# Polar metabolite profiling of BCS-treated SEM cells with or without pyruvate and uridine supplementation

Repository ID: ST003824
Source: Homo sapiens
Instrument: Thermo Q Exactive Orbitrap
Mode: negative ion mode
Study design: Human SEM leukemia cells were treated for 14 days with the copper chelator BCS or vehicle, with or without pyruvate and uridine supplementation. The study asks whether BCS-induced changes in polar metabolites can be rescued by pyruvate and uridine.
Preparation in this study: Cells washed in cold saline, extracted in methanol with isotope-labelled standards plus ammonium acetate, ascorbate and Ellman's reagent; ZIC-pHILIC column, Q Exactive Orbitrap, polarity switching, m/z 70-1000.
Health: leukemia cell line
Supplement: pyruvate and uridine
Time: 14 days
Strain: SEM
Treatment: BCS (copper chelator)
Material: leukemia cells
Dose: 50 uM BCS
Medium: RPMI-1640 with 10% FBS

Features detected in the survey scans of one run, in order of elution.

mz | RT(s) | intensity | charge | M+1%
85.752 | 1083 | 1.4e5 | - | -
284.958 | 1083 | 1.3e5 | - | -
648.120 | 1083 | 1.1e5 | - | -
83.726 | 1083 | 9.2e4 | - | -
654.302 | 1083 | 9.0e4 | - | -
335.398 | 1083 | 8.5e4 | - | -
417.861 | 1083 | 6.5e4 | - | -
480.853 | 1084 | 6.3e5 | - | -
269.928 | 1084 | 3.3e5 | - | -
692.785 | 1084 | 2.2e5 | - | -
242.947 | 1084 | 1.6e5 | - | -
144.975 | 1085 | 1.2e6 | - | -
82.975 | 1085 | 8.5e5 | - | -
860.052 | 1085 | 7.6e5 | - | -
772.250 | 1085 | 6.5e5 | - | -
686.281 | 1085 | 5.2e5 | 1 | 25
162.953 | 1085 | 4.4e5 | - | -
984.179 | 1085 | 2.9e5 | - | -
845.731 | 1085 | 2.8e5 | - | -
244.963 | 1085 | 2.7e5 | - | -
720.769 | 1085 | 2.1e5 | - | -
812.749 | 1085 | 2.1e5 | - | -
165.973 | 1085 | 1.8e5 | - | -
82.973 | 1085 | 1.8e5 | - | -
971.694 | 1085 | 1.7e5 | - | -
84.991 | 1085 | 1.5e5 | - | -
600.817 | 1085 | 1.3e5 | - | -
100.219 | 1085 | 1.1e5 | - | -
166.040 | 1085 | 1.1e5 | - | -
697.108 | 1085 | 1.1e5 | - | -
136.983 | 1085 | 1.1e5 | - | -
222.927 | 1085 | 1.0e5 | - | -
418.904 | 1085 | 9.2e4 | - | -
378.886 | 1085 | 9.2e4 | - | -
368.384 | 1086 | 1.3e6 | - | -
453.850 | 1086 | 1.1e6 | - | -
402.872 | 1086 | 8.7e5 | - | -
442.865 | 1086 | 6.7e5 | - | -
309.951 | 1086 | 4.3e5 | - | -
295.405 | 1086 | 4.0e5 | - | -
673.799 | 1086 | 3.6e5 | - | -
343.897 | 1086 | 2.8e5 | - | -
620.815 | 1086 | 2.7e5 | - | -
449.861 | 1086 | 1.2e5 | - | -
614.305 | 1086 | 9.4e4 | - | -
96.988 | 1086 | 1.3e6 | - | -
348.888 | 1086 | 9.4e5 | - | -
522.863 | 1086 | 7.8e5 | - | -
873.383 | 1086 | 6.3e5 | - | -
484.850 | 1086 | 5.9e5 | - | -
732.095 | 1086 | 4.9e5 | - | -
666.784 | 1086 | 4.8e5 | - | -
898.210 | 1086 | 3.9e5 | - | -
633.797 | 1086 | 3.4e5 | - | -
789.742 | 1086 | 3.3e5 | - | -
408.884 | 1086 | 3.1e5 | - | -
454.351 | 1086 | 2.6e5 | 2 | 54
732.429 | 1086 | 2.0e5 | - | -
168.962 | 1086 | 1.8e5 | - | -
257.922 | 1086 | 1.6e5 | - | -
628.831 | 1086 | 1.6e5 | - | -
874.051 | 1086 | 1.4e5 | - | -
288.887 | 1086 | 1.4e5 | - | -
100.001 | 1086 | 1.3e5 | - | -
634.298 | 1086 | 1.1e5 | - | -
667.285 | 1086 | 1.1e5 | - | -
478.857 | 1086 | 9.0e4 | - | -
399.884 | 1086 | 8.4e4 | - | -
434.856 | 1086 | 8.4e4 | - | -
386.882 | 1086 | 8.2e4 | - | -
390.923 | 1087 | 6.6e4 | - | -
189.943 | 1088 | 8.9e5 | - | -
739.261 | 1088 | 6.5e5 | - | -
613.301 | 1088 | 5.3e5 | - | -
726.779 | 1088 | 3.5e5 | - | -
400.847 | 1088 | 3.2e5 | - | -
832.744 | 1088 | 2.5e5 | - | -
388.887 | 1088 | 2.1e5 | - | -
873.715 | 1088 | 1.9e5 | - | -
377.910 | 1088 | 1.9e5 | - | -
790.076 | 1088 | 1.9e5 | - | -
91.638 | 1088 | 1.7e5 | - | -
73.978 | 1088 | 1.6e5 | - | -
82.087 | 1088 | 1.4e5 | - | -
694.804 | 1088 | 1.4e5 | - | -
392.939 | 1088 | 1.3e5 | - | -
189.008 | 1088 | 1.3e5 | - | -
458.909 | 1088 | 1.0e5 | - | -
402.372 | 1088 | 1.0e5 | - | -
73.727 | 1088 | 8.9e4 | - | -
141.017 | 1088 | 8.9e4 | - | -
412.886 | 1088 | 7.8e4 | - | -
282.941 | 1088 | 7.3e4 | - | -
719.265 | 1089 | 8.3e5 | 2 | 93
526.828 | 1089 | 7.4e5 | - | -
228.943 | 1089 | 5.2e5 | - | -
686.781 | 1089 | 4.7e5 | - | -
334.917 | 1089 | 3.4e5 | - | -
400.895 | 1089 | 3.2e5 | - | -
944.028 | 1089 | 3.1e5 | - | -
167.961 | 1089 | 2.5e5 | - | -
185.976 | 1089 | 1.8e5 | - | -
646.791 | 1089 | 1.8e5 | - | -
683.778 | 1089 | 1.6e5 | 3 | 66
359.891 | 1089 | 1.6e5 | - | -
754.755 | 1089 | 1.3e5 | - | -
122.025 | 1089 | 1.3e5 | - | -
561.320 | 1089 | 1.1e5 | - | -
154.947 | 1089 | 9.8e4 | - | -
350.929 | 1089 | 9.6e4 | - | -
295.033 | 1089 | 9.4e4 | - | -
401.075 | 1089 | 8.9e4 | - | -
93.001 | 1089 | 8.2e4 | - | -
564.792 | 1089 | 7.8e4 | - | -
465.857 | 1089 | 7.2e4 | - | -
249.171 | 1089 | 6.1e4 | - | -
394.852 | 1090 | 1.2e5 | - | -
171.960 | 1090 | 5.2e5 | - | -
895.373 | 1090 | 4.7e5 | - | -
878.716 | 1090 | 2.1e5 | - | -
363.887 | 1090 | 1.1e5 | - | -
253.927 | 1090 | 9.9e4 | - | -
335.061 | 1090 | 8.8e4 | - | -
352.945 | 1090 | 8.1e4 | - | -
641.779 | 1090 | 6.4e4 | - | -
338.931 | 1090 | 6.3e4 | - | -
306.922 | 1092 | 1.4e5 | - | -
374.889 | 1092 | 7.1e4 | - | -
182.989 | 1092 | 2.9e5 | - | -
188.930 | 1092 | 2.4e5 | - | -
229.025 | 1092 | 1.9e5 | - | -
123.004 | 1092 | 1.3e5 | - | -
138.999 | 1092 | 1.2e5 | - | -
189.008 | 1092 | 1.1e5 | - | -
295.038 | 1092 | 9.7e4 | - | -
185.155 | 1092 | 9.3e4 | - | -
401.082 | 1092 | 9.1e4 | - | -
334.738 | 1092 | 8.5e4 | - | -
228.837 | 1092 | 8.4e4 | - | -
540.820 | 1092 | 5.5e4 | - | -
162.953 | 1093 | 3.6e5 | - | -
163.015 | 1093 | 1.8e5 | - | -
838.398 | 1093 | 1.6e5 | - | -
230.947 | 1093 | 1.3e5 | - | -
71.013 | 1093 | 1.2e5 | - | -
120.972 | 1093 | 1.1e5 | - | -
378.910 | 1093 | 5.4e4 | - | -
384.876 | 1095 | 6.5e4 | - | -
122.972 | 1095 | 1.6e5 | - | -
102.990 | 1095 | 1.2e5 | - | -
188.956 | 1095 | 9.9e4 | - | -
417.860 | 1095 | 7.1e4 | - | -
434.844 | 1095 | 6.0e4 | - | -
230.927 | 1095 | 5.8e4 | - | -
262.907 | 1095 | 5.6e4 | - | -
386.881 | 1096 | 6.5e4 | - | -
246.930 | 1096 | 5.4e4 | - | -
266.929 | 1098 | 1.3e5 | - | -
139.001 | 1098 | 7.9e4 | - | -
234.158 | 1098 | 6.2e4 | - | -
438.865 | 1098 | 5.9e4 | - | -
162.953 | 1099 | 2.7e5 | - | -
162.954 | 1099 | 1.7e5 | - | -
222.915 | 1099 | 8.5e4 | - | -
240.950 | 1099 | 5.7e4 | - | -
232.925 | 1100 | 5.8e4 | - | -
944.027 | 1101 | 1.2e5 | - | -
93.019 | 1101 | 1.0e5 | - | -
200.957 | 1101 | 1.0e5 | - | -
182.923 | 1101 | 6.5e4 | - | -
567.802 | 1102 | 7.9e4 | 1 | 35
799.730 | 1104 | 1.3e5 | - | -
905.695 | 1104 | 1.1e5 | - | -
843.387 | 1104 | 9.0e4 | - | -
852.714 | 1104 | 8.1e4 | - | -
620.786 | 1105 | 1.2e5 | 1 | 20
640.782 | 1105 | 1.2e5 | - | -
355.873 | 1105 | 3.0e5 | 1 | 8
375.869 | 1105 | 1.7e5 | - | -
726.751 | 1105 | 1.4e5 | - | -
693.766 | 1105 | 1.4e5 | - | -
673.770 | 1105 | 1.3e5 | 1 | 20
746.747 | 1105 | 1.2e5 | - | -
779.734 | 1105 | 1.1e5 | - | -
832.714 | 1105 | 9.2e4 | - | -
668.765 | 1105 | 7.4e4 | - | -
432.873 | 1105 | 7.0e4 | - | -
408.855 | 1106 | 3.5e5 | 1 | 14
562.800 | 1106 | 2.4e5 | - | -
840.706 | 1107 | 2.5e5 | - | -
734.738 | 1107 | 2.1e5 | - | -
946.671 | 1107 | 1.0e5 | - | -
681.756 | 1107 | 9.8e4 | 1 | 19
194.906 | 1107 | 8.9e4 | - | -
156.943 | 1107 | 7.7e4 | - | -
117.929 | 1107 | 6.8e4 | - | -
456.834 | 1108 | 7.0e5 | 1 | 6
522.806 | 1108 | 3.9e5 | 1 | 7
628.773 | 1108 | 2.7e5 | 1 | 17
648.769 | 1108 | 7.7e4 | 1 | 33
392.881 | 1108 | 6.7e4 | - | -
416.842 | 1108 | 1.2e6 | 1 | 5
116.928 | 1108 | 5.6e5 | - | -
246.904 | 1108 | 2.1e5 | - | -
284.898 | 1108 | 1.1e5 | - | -
326.909 | 1108 | 9.7e4 | - | -
595.785 | 1108 | 8.2e4 | 1 | 14
245.909 | 1108 | 7.8e4 | - | -
962.642 | 1108 | 6.9e4 | - | -
112.988 | 1108 | 6.3e4 | - | -
288.895 | 1108 | 6.2e4 | - | -
575.789 | 1108 | 5.6e4 | - | -
578.774 | 1109 | 1.2e5 | - | -
656.756 | 1109 | 5.7e4 | 1 | 51
636.760 | 1109 | 5.5e4 | 1 | 43
644.747 | 1110 | 1.6e5 | 1 | 14
750.714 | 1110 | 1.4e5 | - | -
856.679 | 1110 | 1.1e5 | - | -
363.860 | 1110 | 9.1e4 | - | -
762.723 | 1110 | 6.1e4 | - | -
538.779 | 1111 | 2.1e5 | - | -
424.829 | 1111 | 1.2e5 | 1 | 20
383.856 | 1111 | 6.0e4 | - | -
660.721 | 1111 | 9.4e4 | 1 | 25
766.688 | 1111 | 8.6e4 | - | -
872.652 | 1111 | 8.0e4 | - | -
432.816 | 1112 | 6.8e5 | 1 | 5
472.808 | 1112 | 3.4e5 | 1 | 7
554.755 | 1112 | 1.4e5 | 1 | 7
594.747 | 1112 | 8.8e4 | - | -
366.844 | 1113 | 7.5e5 | 1 | 3
440.860 | 1113 | 5.6e5 | - | -
286.916 | 1113 | 1.4e5 | - | -
161.958 | 1113 | 1.2e5 | - | -
311.169 | 1113 | 1.1e5 | - | -
220.945 | 1113 | 1.1e5 | - | -
184.930 | 1113 | 1.0e5 | - | -
180.932 | 1113 | 9.9e4 | - | -
339.200 | 1113 | 6.7e4 | - | -
246.910 | 1113 | 6.0e4 | - | -
326.852 | 1114 | 1.1e6 | 1 | 4
676.697 | 1114 | 6.2e4 | - | -
382.818 | 1114 | 4.3e5 | 1 | 3
448.790 | 1114 | 3.6e5 | 1 | 6
488.782 | 1114 | 2.0e5 | - | -
156.952 | 1114 | 1.3e5 | - | -
570.729 | 1114 | 1.1e5 | - | -
180.952 | 1114 | 9.0e4 | - | -
610.724 | 1114 | 6.9e4 | - | -
304.870 | 1114 | 6.8e4 | - | -
302.890 | 1114 | 6.5e4 | - | -
504.756 | 1116 | 1.6e5 | - | -
692.671 | 1116 | 5.4e4 | - | -
342.826 | 1116 | 7.3e5 | 1 | 4
464.764 | 1116 | 2.7e5 | 1 | 10
200.942 | 1116 | 1.4e5 | - | -
586.703 | 1116 | 1.0e5 | - | -
221.891 | 1116 | 8.5e4 | - | -
708.644 | 1116 | 5.5e4 | - | -
520.729 | 1117 | 1.1e5 | - | -
602.676 | 1119 | 1.0e5 | - | -
398.792 | 1119 | 3.7e5 | 1 | 4
194.908 | 1119 | 2.0e5 | - | -
276.854 | 1121 | 1.2e6 | 1 | 3
222.885 | 1121 | 5.0e5 | - | -
480.737 | 1121 | 2.7e5 | 1 | 5
97.984 | 1121 | 9.3e4 | - | -
141.974 | 1121 | 6.3e4 | - | -
536.703 | 1122 | 8.4e4 | - | -
338.816 | 1122 | 5.9e4 | - | -
95.986 | 1122 | 1.2e6 | - | -
198.905 | 1122 | 1.1e6 | 1 | 2
139.976 | 1122 | 1.0e6 | - | -
358.800 | 1122 | 6.5e5 | 1 | 4
156.914 | 1122 | 1.4e5 | - | -
320.844 | 1122 | 1.2e5 | - | -
618.652 | 1122 | 8.4e4 | 1 | 14
177.931 | 1122 | 6.1e4 | - | -
154.915 | 1124 | 1.0e6 | - | -
121.029 | 1124 | 5.3e5 | - | -
374.774 | 1124 | 3.8e5 | 1 | 4
496.711 | 1124 | 2.5e5 | - | -
336.818 | 1124 | 2.1e5 | - | -
294.826 | 1124 | 2.0e5 | - | -
430.740 | 1124 | 1.5e5 | - | -
74.968 | 1124 | 1.4e5 | - | -
552.677 | 1124 | 7.0e4 | - | -
119.002 | 1124 | 7.0e4 | - | -
474.729 | 1124 | 7.0e4 | - | -
114.980 | 1124 | 6.7e4 | - | -
112.988 | 1124 | 5.5e4 | - | -
216.916 | 1124 | 5.4e4 | - | -
498.709 | 1125 | 1.1e5 | - | -
292.827 | 1125 | 6.6e5 | - | -
414.766 | 1125 | 2.9e5 | - | -
416.764 | 1125 | 9.8e4 | - | -
458.756 | 1125 | 5.5e4 | - | -
376.772 | 1127 | 1.3e5 | - | -
512.685 | 1127 | 1.3e5 | - | -
436.773 | 1127 | 7.6e4 | - | -
634.626 | 1127 | 7.2e4 | 1 | 14
432.738 | 1127 | 6.8e4 | - | -
172.917 | 1127 | 5.8e4 | - | -
596.668 | 1128 | 7.3e4 | - | -
514.683 | 1128 | 6.3e4 | - | -
129.019 | 1128 | 3.3e5 | - | -
112.988 | 1135 | 5.8e4 | - | -
121.029 | 1141 | 5.2e5 | - | -
448.790 | 1144 | 6.2e4 | - | -
326.852 | 1147 | 1.5e5 | - | -
162.960 | 1152 | 1.0e6 | - | -
122.968 | 1152 | 9.2e5 | - | -
228.932 | 1152 | 8.4e5 | - | -
188.939 | 1152 | 5.7e5 | - | -
244.906 | 1152 | 5.1e5 | - | -
310.878 | 1152 | 4.1e5 | - | -
294.904 | 1152 | 3.6e5 | - | -
334.896 | 1152 | 2.9e5 | - | -
416.842 | 1152 | 2.7e5 | - | -
350.870 | 1152 | 2.7e5 | - | -
166.957 | 1152 | 2.5e5 | - | -
456.834 | 1152 | 1.5e5 | - | -
366.844 | 1152 | 1.3e5 | - | -
432.816 | 1152 | 1.3e5 | - | -
140.978 | 1152 | 1.1e5 | - | -
472.808 | 1152 | 8.2e4 | - | -
184.968 | 1152 | 6.7e4 | - | -
112.988 | 1158 | 5.8e4 | - | -
99.009 | 1163 | 2.4e5 | - | -
129.019 | 1172 | 3.5e5 | - | -
87.045 | 1172 | 3.4e5 | - | -
80.965 | 1172 | 2.9e5 | - | -
112.988 | 1172 | 6.4e4 | - | -
93.019 | 1175 | 7.0e4 | - | -
110.025 | 1180 | 2.3e5 | - | -
152.989 | 1180 | 1.2e5 | - | -
110.025 | 1191 | 2.5e5 | - | -
